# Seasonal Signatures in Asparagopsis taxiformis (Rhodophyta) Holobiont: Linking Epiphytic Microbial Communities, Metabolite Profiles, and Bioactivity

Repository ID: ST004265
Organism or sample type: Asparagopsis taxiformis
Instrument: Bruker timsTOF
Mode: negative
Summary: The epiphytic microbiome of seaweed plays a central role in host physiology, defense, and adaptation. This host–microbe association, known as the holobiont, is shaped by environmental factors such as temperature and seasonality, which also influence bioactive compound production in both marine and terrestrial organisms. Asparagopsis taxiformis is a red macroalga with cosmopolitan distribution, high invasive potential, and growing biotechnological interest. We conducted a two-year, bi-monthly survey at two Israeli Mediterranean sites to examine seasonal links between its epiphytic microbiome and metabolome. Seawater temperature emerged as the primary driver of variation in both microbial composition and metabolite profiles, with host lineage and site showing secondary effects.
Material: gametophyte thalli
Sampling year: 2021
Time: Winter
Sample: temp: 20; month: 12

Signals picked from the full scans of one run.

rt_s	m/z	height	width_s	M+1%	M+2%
299	346.8507	1.2e3	25	-	-
303	154.1240	2.0e3	8	-	-
305	178.9030	1.5e3	24	-	-
307	352.8633	1.4e3	12	-	-
309	439.8630	2.3e3	21	-	-
310	423.8510	1.5e3	15	-	-
310	437.8650	1.5e3	7	-	-
311	419.8548	1.8e3	17	-	-
311	441.8618	1.5e3	7	-	-
311	255.2334	1.3e3	7	-	-
312	166.9574	1.4e3	15	-	-
313	407.0159	1.8e3	20	-	-
313	262.9077	1.4e3	11	-	-
313	343.0629	1.3e3	7	-	-
317	376.6689	2.2e3	35	-	-
317	498.7513	1.3e3	7	-	-
318	512.9808	1.4e3	15	-	-
320	341.0448	1.3e3	20	-	-
323	444.6487	1.8e3	5	-	-
323	339.0033	1.7e3	8	-	-
323	287.1873	1.6e3	7	-	-
324	500.2038	1.6e3	5	-	-
324	538.5465	1.5e3	5	-	-
325	498.1265	1.8e3	10	-	-
325	586.1391	1.7e3	5	-	-
326	546.1473	1.7e3	6	-	-
327	418.6779	1.1e3	11	-	-
330	421.1222	1.9e3	5	-	-
330	164.0721	1.8e3	6	-	-
333	490.5959	1.4e3	5	-	-
341	333.2070	1.5e3	8	-	-
341	246.9306	1.3e3	8	-	-
342	246.9428	1.7e3	111	-	-
343	195.1391	2.0e3	5	-	-
343	172.8434	1.7e3	16	-	-
344	416.9000	2.0e3	56	-	-
344	414.9050	1.7e3	4	-	-
345	612.7969	1.9e3	97	-	-
345	370.8736	1.2e3	10	-	-
346	291.8967	1.4e3	9	-	-
347	178.9031	2.2e3	156	-	-
347	540.5802	2.0e3	4	-	-
347	204.9709	1.8e3	145	-	-
351	300.0922	1.9e3	5	-	-
351	176.8955	1.6e3	23	-	-
351	350.8398	1.4e3	12	-	-
352	161.1006	1.8e3	4	-	-
353	465.1739	2.1e3	4	-	-
353	143.9161	1.1e3	11	-	-
355	376.9070	1.9e3	124	-	-
355	364.8751	1.4e3	24	-	-
356	500.8153	1.9e3	158	-	-
356	450.8219	1.5e3	13	-	-
358	310.9355	1.8e3	149	-	-
359	406.8909	1.9e3	7	-	-
359	402.8957	1.6e3	5	-	-
359	347.8869	1.5e3	51	-	-
359	134.9733	1.3e3	18	-	-
361	656.5031	2.1e3	4	-	-
362	417.8597	1.2e3	7	-	-
364	450.8393	1.6e3	26	-	-
365	143.9158	1.3e3	7	-	-
367	218.9314	1.6e3	4	-	-
368	211.1704	2.0e3	4	-	-
369	664.4945	1.5e3	4	-	-
371	498.8254	2.1e3	15	-	-
372	494.8298	2.0e3	13	-	-
372	182.8251	1.7e3	69	-	-
372	460.6707	1.6e3	4	-	-
372	367.8827	1.4e3	44	-	-
375	220.1468	2.3e3	6	-	-
377	328.1684	1.6e3	5	-	-
377	522.8063	1.6e3	46	-	-
378	456.8348	2.1e3	98	-	-
378	118.9270	2.0e3	178	-	-
378	284.8679	1.8e3	91	-	-
379	458.8280	1.3e3	20	-	-
379	180.9260	1.1e3	6	-	-
380	540.8139	1.4e3	12	-	-
384	270.9428	2.0e3	182	-	-
384	546.8254	1.9e3	105	-	-
384	156.9209	1.6e3	29	-	-
386	118.9519	1.8e3	43	-	-
387	134.9732	1.3e3	15	-	-
389	460.6711	1.6e3	7	-	-
389	522.8068	1.5e3	26	-	-
392	475.9573	2.1e3	16	-	-
392	172.8432	1.3e3	12	-	-
393	392.8558	1.8e3	24	-	-
393	271.2283	1.7e3	4	-	-
399	423.1405	2.2e3	12	-	-
399	431.1713	1.9e3	6	-	-
399	465.0918	1.6e3	6	-	-
399	403.1764	1.4e3	7	-	-
399	429.1557	1.4e3	6	-	-
401	350.2339	1.5e3	6	-	-
402	156.9212	1.5e3	35	-	-
403	539.7083	1.9e3	5	-	-
405	166.9575	1.9e3	144	-	-
406	182.8253	1.3e3	12	-	-
